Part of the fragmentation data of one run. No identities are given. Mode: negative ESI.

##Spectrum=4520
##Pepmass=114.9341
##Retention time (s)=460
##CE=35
mz           rel_int
=========================
52.9432      55
82.9210      62
97.9306      783
114.9333     999
$$$$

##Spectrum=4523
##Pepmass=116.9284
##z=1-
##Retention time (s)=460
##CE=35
mz           rel_int
=========================
99.9251      908
100.9252     42
116.9277     999
$$$$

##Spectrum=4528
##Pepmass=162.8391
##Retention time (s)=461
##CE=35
mz           rel_int
=========================
65.9054      37
77.0186      33
117.9558     35
119.0494     98
145.0181     38
159.1068     36
162.8381     999
$$$$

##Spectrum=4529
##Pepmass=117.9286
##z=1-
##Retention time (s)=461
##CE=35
mz           rel_int
=========================
99.8521      29
99.9250      129
100.9253     880
101.9233     84
101.9294     31
117.9279     999
$$$$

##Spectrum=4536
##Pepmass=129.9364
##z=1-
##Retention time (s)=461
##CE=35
mz           rel_int
=========================
61.9878      999
88.0395      329
93.0708      103
$$$$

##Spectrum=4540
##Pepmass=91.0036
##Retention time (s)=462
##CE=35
mz           rel_int
=========================
50.1890      985
52.0832      999
52.7828      858
60.7178      866
83.5943      877
85.4524      838
$$$$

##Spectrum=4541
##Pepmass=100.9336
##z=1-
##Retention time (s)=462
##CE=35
mz           rel_int
=========================
57.0251      868
57.3299      999
58.6468      959
76.7442      863
79.4332      903
89.8472      906
$$$$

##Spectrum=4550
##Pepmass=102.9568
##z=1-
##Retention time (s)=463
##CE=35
mz           rel_int
=========================
51.3980      781
55.4359      861
56.7647      775
71.2302      809
71.7589      798
72.5228      999
73.2213      803
74.7725      868
74.9610      919
80.6460      889
88.3288      874
98.9597      754
100.3167     789
$$$$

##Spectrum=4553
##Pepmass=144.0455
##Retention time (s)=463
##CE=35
mz           rel_int
=========================
61.0785      36
90.0546      39
93.1252      38
100.0761     51
144.0446     999
$$$$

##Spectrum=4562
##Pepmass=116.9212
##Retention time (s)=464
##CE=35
mz           rel_int
=========================
99.9251      999
100.9253     47
$$$$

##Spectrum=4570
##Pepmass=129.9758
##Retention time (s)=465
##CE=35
mz           rel_int
=========================
50.9828      97
61.9878      999
63.9840      95
67.0073      80
68.0574      103
88.0397      341
104.8521     93
$$$$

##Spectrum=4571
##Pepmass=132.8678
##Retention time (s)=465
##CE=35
mz           rel_int
=========================
71.0132      40
99.9251      142
100.9330     555
102.9313     239
102.9370     70
115.0027     61
115.9200     999
132.8670     327
$$$$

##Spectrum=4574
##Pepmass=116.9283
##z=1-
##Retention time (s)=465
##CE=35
mz           rel_int
=========================
99.9251      797
100.9252     39
116.9277     999
$$$$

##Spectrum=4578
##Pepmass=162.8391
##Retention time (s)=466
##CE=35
mz           rel_int
=========================
94.9246      37
118.9483     35
127.0655     45
135.1268     36
162.8382     999
$$$$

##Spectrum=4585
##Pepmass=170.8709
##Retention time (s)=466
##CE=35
mz           rel_int
=========================
102.9559     132
104.0164     35
125.8722     52
126.8802     999
127.0750     50
159.0023     41
$$$$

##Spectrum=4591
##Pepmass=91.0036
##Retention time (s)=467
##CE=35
mz           rel_int
=========================
66.4315      999
76.1669      969
85.9903      973
$$$$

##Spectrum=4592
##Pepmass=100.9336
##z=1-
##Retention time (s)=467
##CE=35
mz           rel_int
=========================
53.7959      759
62.1374      999
64.6334      898
$$$$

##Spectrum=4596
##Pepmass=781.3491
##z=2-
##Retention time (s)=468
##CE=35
mz           rel_int
=========================
87.0558      262
96.0085      217
109.0163     494
113.0714     138
129.0662     641
173.4640     181
181.0972     493
224.1394     201
225.0868     390
311.1708     228
339.1659     200
469.2376     135
515.2595     171
659.2914     112
708.2917     164
772.3380     620
772.8375     126
781.3428     999
$$$$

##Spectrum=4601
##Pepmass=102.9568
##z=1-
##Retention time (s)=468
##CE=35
mz           rel_int
=========================
51.1154      712
51.1591      828
51.6962      668
59.2106      818
59.9977      800
61.8483      999
63.7562      867
77.3306      710
93.4399      880
100.6760     957
$$$$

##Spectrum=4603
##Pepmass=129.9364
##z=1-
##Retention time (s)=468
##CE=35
mz           rel_int
=========================
61.9878      999
77.8773      128
88.0397      255
105.9062     130
127.0799     134
$$$$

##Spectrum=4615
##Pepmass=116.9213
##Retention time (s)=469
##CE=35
mz           rel_int
=========================
99.9251      999
100.9253     48
$$$$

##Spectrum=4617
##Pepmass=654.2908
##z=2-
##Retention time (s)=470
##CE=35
mz           rel_int
=========================
113.0349     76
127.0504     64
173.4686     282
210.1233     67
228.1339     97
266.8217     65
525.2632     116
532.2151     105
542.2928     69
572.2972     71
599.3025     87
616.3284     870
617.2670     161
618.3332     160
639.2797     308
645.2799     83
654.2867     999
807.5351     67
$$$$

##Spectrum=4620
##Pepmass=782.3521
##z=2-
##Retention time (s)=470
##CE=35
mz           rel_int
=========================
87.0558      254
96.0083      220
109.0162     537
113.0710     211
115.0505     216
127.0503     127
128.0345     111
129.0661     600
145.0608     129
173.4623     402
173.4721     619
181.0974     585
224.1388     188
225.0872     274
277.1654     109
339.1657     169
773.3398     309
782.3419     999
$$$$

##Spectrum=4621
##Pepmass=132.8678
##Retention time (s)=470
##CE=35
mz           rel_int
=========================
71.0131      41
78.9584      38
99.9251      138
100.9330     572
102.9313     284
102.9370     36
115.0027     44
115.9199     999
132.8670     307
$$$$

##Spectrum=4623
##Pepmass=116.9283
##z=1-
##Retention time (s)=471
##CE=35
mz           rel_int
=========================
99.9251      954
100.9253     42
116.9277     999
$$$$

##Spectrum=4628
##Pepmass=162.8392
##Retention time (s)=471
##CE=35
mz           rel_int
=========================
50.4395      42
53.8354      41
60.3207      38
70.9629      43
162.8382     999
$$$$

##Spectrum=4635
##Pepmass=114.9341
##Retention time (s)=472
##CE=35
mz           rel_int
=========================
55.7618      67
60.3205      68
63.4945      65
97.9307      999
114.9333     940
$$$$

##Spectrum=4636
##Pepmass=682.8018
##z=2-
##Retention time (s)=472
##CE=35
mz           rel_int
=========================
58.6846      100
61.0842      101
78.1087      114
113.7258     102
173.4671     408
185.0151     107
209.7068     112
225.3150     119
233.6273     102
253.5288     100
309.4887     112
366.1689     108
645.7754     185
667.7903     298
682.7961     999
713.7237     102
748.6501     111
887.0679     116
$$$$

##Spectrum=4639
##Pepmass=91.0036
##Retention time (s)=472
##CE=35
mz           rel_int
=========================
50.1853      880
50.5845      899
51.9875      885
60.7483      989
68.7097      999
74.9966      945
$$$$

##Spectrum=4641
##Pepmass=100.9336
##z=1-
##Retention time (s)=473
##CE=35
mz           rel_int
=========================
52.9771      628
100.9328     999
$$$$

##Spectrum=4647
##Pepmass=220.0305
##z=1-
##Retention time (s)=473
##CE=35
mz           rel_int
=========================
69.0664      592
99.9448      999
113.8621     577
123.1407     613
129.8664     533
152.0342     783
$$$$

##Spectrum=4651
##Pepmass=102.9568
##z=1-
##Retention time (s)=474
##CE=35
mz           rel_int
=========================
50.4586      880
65.7770      999
80.3225      956
81.7036      892
88.7980      839
99.8879      933
$$$$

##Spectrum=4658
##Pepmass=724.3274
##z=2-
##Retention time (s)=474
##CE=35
mz           rel_int
=========================
80.4794      35
96.0085      36
97.0401      34
113.0714     61
115.0506     256
145.0610     67
164.0708     94
173.4701     52
181.0973     106
195.1129     34
224.1394     47
339.1657     69
359.2066     34
403.1967     46
472.1959     35
715.3168     213
715.8183     34
724.3221     999
$$$$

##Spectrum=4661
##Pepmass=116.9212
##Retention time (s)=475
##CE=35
mz           rel_int
=========================
99.9251      999
100.9253     52
$$$$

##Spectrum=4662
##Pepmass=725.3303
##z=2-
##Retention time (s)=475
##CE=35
mz           rel_int
=========================
96.0085      74
97.0403      65
113.0713     136
115.0506     539
127.0505     66
128.0345     78
145.0610     160
164.0707     176
181.0973     248
195.1128     64
224.1397     92
237.1344     65
277.1655     65
339.1658     115
403.1972     81
715.8181     194
716.3177     180
725.3235     999
$$$$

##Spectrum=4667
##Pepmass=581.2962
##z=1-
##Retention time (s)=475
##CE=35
mz           rel_int
=========================
116.9687     999
149.0351     887
540.8954     885
$$$$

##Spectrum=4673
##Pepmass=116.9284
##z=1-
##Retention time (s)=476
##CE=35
mz           rel_int
=========================
99.9251      800
100.9253     44
116.9278     999
$$$$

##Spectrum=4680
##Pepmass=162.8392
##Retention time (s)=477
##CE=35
mz           rel_int
=========================
59.9689      37
94.9243      42
119.0494     70
129.0550     36
130.0070     37
162.8381     999
$$$$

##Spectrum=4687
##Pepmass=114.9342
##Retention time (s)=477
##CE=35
mz           rel_int
=========================
52.3096      64
54.3227      67
57.4221      70
72.6949      77
78.1581      65
78.1926      59
79.7986      68
97.8254      68
97.9307      999
114.9333     952
$$$$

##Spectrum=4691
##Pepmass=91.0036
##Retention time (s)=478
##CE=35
mz           rel_int
=========================
52.1877      809
55.1372      853
55.7849      759
59.9060      902
63.3295      898
68.8723      872
75.7797      999
$$$$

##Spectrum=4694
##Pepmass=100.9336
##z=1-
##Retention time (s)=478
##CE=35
mz           rel_int
=========================
50.1634      656
50.4125      647
54.3461      691
58.9311      661
79.4377      671
85.5107      699
100.9328     999
$$$$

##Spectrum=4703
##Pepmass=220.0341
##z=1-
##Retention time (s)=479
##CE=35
mz           rel_int
=========================
61.0440      493
62.9962      464
76.9667      451
99.9449      999
152.0341     793
$$$$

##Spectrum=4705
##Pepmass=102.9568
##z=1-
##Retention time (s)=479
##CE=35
mz           rel_int
=========================
50.2244      808
57.9427      782
67.7128      999
89.4016      939
89.5084      859
98.7070      877
101.0234     854
$$$$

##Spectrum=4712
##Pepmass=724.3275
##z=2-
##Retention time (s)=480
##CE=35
mz           rel_int
=========================
96.0085      62
100.9329     38
113.0711     63
115.0505     275
128.0345     45
145.0608     69
164.0706     89
173.4649     72
173.4726     43
180.1022     50
181.0972     119
339.1649     75
403.1966     51
472.1981     51
678.4150     53
679.2364     38
715.3162     271
724.3219     999
$$$$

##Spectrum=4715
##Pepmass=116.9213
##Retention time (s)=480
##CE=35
mz           rel_int
=========================
99.9251      999
100.9252     55
$$$$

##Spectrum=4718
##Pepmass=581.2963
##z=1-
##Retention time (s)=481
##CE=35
mz           rel_int
=========================
127.0197     745
157.9437     979
234.0211     853
364.8718     896
494.2230     999
513.1355     897
568.6205     923
$$$$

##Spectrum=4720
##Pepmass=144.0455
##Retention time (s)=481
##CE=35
mz           rel_int
=========================
65.9470      61
87.0346      67
89.8708      51
89.8938      57
104.0624     58
144.0445     999
$$$$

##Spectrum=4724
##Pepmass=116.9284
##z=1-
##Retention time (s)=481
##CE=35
mz           rel_int
=========================
99.9251      803
100.9252     44
116.9277     999
$$$$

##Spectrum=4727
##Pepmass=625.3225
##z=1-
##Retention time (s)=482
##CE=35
mz           rel_int
=========================
69.9869      775
78.9584      919
92.0506      934
133.0340     961
216.9709     872
331.7406     867
344.2120     883
478.4717     999
$$$$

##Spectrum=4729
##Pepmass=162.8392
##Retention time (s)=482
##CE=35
mz           rel_int
=========================
51.9646      37
89.0938      41
95.0363      39
118.9919     55
119.0493     69
125.0932     38
162.8382     999
$$$$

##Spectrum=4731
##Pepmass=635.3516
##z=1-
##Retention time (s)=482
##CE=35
mz           rel_int
=========================
61.0503      507
63.9773      490
114.0554     999
141.9942     525
270.2368     504
313.9228     504
589.3284     625
$$$$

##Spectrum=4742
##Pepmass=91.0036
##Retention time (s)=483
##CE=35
mz           rel_int
=========================
68.3931      999
74.7857      899
87.8807      969
$$$$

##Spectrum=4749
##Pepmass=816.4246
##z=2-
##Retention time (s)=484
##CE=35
mz           rel_int
=========================
113.0712     33
114.0556     31
124.0395     48
127.0506     96
128.0345     999
129.0379     37
145.0974     262
167.0453     56
184.1080     53
212.1393     255
240.0977     34
256.1290     484
257.1329     42
698.3649     66
698.8668     60
720.8774     30
816.4190     545
$$$$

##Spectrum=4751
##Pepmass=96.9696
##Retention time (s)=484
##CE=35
mz           rel_int
=========================
78.9585      999
79.9567      82
96.9690      90
$$$$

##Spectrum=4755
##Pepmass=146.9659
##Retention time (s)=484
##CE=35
mz           rel_int
=========================
57.0356      99
61.9878      999
85.0247      101
89.0236      201
100.9250     123
100.9327     210
102.9312     679
102.9479     105
$$$$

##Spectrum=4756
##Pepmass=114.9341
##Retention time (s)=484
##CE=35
mz           rel_int
=========================
97.9307      925
99.9111      69
109.8984     58
114.9334     999
$$$$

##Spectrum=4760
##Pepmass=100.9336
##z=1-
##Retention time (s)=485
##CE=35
mz           rel_int
=========================
54.9536      761
61.1883      836
64.3680      795
65.4045      787
69.2036      860
72.0818      782
72.4057      999
72.8110      819
78.8342      815
80.6537      896
81.3949      902
$$$$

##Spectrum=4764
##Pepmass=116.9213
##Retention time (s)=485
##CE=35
mz           rel_int
=========================
99.9251      999
100.9252     51
$$$$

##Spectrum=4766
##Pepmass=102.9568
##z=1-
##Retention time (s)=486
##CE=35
mz           rel_int
=========================
52.9177      928
58.5796      862
65.2336      835
66.8749      999
86.9820      881
97.8726      939
$$$$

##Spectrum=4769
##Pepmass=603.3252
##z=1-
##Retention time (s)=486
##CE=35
mz           rel_int
=========================
67.0352      38
72.9925      32
73.0805      21
101.0236     58
105.0549     35
109.9897     19
172.1295     19
187.0374     23
253.9819     18
398.4055     22
433.1057     20
553.5844     24
566.0582     20
567.3517     31
603.3206     999
$$$$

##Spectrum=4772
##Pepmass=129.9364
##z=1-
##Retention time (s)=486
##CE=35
mz           rel_int
=========================
61.9878      999
88.0396      487
126.0074     187
$$$$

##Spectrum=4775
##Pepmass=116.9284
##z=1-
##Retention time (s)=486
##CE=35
mz           rel_int
=========================
99.9251      823
100.9252     51
116.9278     999
$$$$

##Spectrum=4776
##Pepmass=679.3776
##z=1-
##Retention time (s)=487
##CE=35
mz           rel_int
=========================
59.9411      417
78.9581      493
96.0084      655
107.9677     438
128.0343     811
145.0975     729
212.0802     433
343.2316     566
382.0861     523
471.2225     999
551.3707     512
554.6785     514
651.8619     611
657.9926     568
661.2975     686
$$$$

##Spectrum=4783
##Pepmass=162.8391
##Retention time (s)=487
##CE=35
mz           rel_int
=========================
88.8933      27
112.0081     29
162.8381     999
$$$$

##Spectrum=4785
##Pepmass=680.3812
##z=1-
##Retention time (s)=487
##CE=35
mz           rel_int
=========================
167.8624     765
181.8243     723
247.9266     867
293.1972     720
494.7255     999
535.5628     884
$$$$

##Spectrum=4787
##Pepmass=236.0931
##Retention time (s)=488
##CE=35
mz           rel_int
=========================
88.0398      741
91.0547      81
101.9403     229
102.9481     30
145.9299     216
146.9375     23
147.0442     146
164.0708     74
192.1017     25
236.0916     999
$$$$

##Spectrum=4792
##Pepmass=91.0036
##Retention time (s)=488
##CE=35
mz           rel_int
=========================
52.0365      808
57.9804      715
86.0511      999
$$$$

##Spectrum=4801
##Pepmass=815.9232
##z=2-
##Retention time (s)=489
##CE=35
mz           rel_int
=========================
57.6351      50
98.0242      58
113.0710     59
114.0553     73
127.0503     78
128.0345     999
145.0972     230
165.1024     52
173.4643     81
173.4729     86
199.4646     50
212.1398     205
238.0818     56
256.1291     528
416.5566     55
429.9417     53
698.3630     103
815.9176     831
$$$$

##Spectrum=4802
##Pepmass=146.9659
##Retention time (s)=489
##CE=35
mz           rel_int
=========================
61.9878      999
89.0236      175
100.9325     96
102.9313     436
102.9372     77
102.9479     193
$$$$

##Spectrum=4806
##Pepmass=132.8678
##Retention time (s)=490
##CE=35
mz           rel_int
=========================
99.9251      139
100.9329     581
102.9313     254
102.9370     56
115.0028     45
115.9199     999
132.8670     197
$$$$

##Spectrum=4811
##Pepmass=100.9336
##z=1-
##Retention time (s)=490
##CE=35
mz           rel_int
=========================
73.9232      450
83.9304      505
100.9327     999
$$$$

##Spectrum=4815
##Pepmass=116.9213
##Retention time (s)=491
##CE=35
mz           rel_int
=========================
99.9251      999
100.9252     65
$$$$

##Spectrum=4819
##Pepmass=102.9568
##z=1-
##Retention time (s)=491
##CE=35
mz           rel_int
=========================
50.3644      999
53.2665      814
54.5811      829
56.4474      813
83.1842      806
85.5875      906
86.5447      975
$$$$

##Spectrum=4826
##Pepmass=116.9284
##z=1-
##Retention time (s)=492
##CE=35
mz           rel_int
=========================
99.9251      775
100.9253     43
116.9278     999
$$$$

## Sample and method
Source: Homo sapiens
Instrument: Thermo Fusion Tribrid Orbitrap
Preparation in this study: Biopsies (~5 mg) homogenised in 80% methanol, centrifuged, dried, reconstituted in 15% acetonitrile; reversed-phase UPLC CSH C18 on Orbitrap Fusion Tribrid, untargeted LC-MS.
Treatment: none (non-IBD control)
Clinical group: non-IBD control
Material: colon biopsy
Sample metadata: factor: Control; sample source: Biopsy
Data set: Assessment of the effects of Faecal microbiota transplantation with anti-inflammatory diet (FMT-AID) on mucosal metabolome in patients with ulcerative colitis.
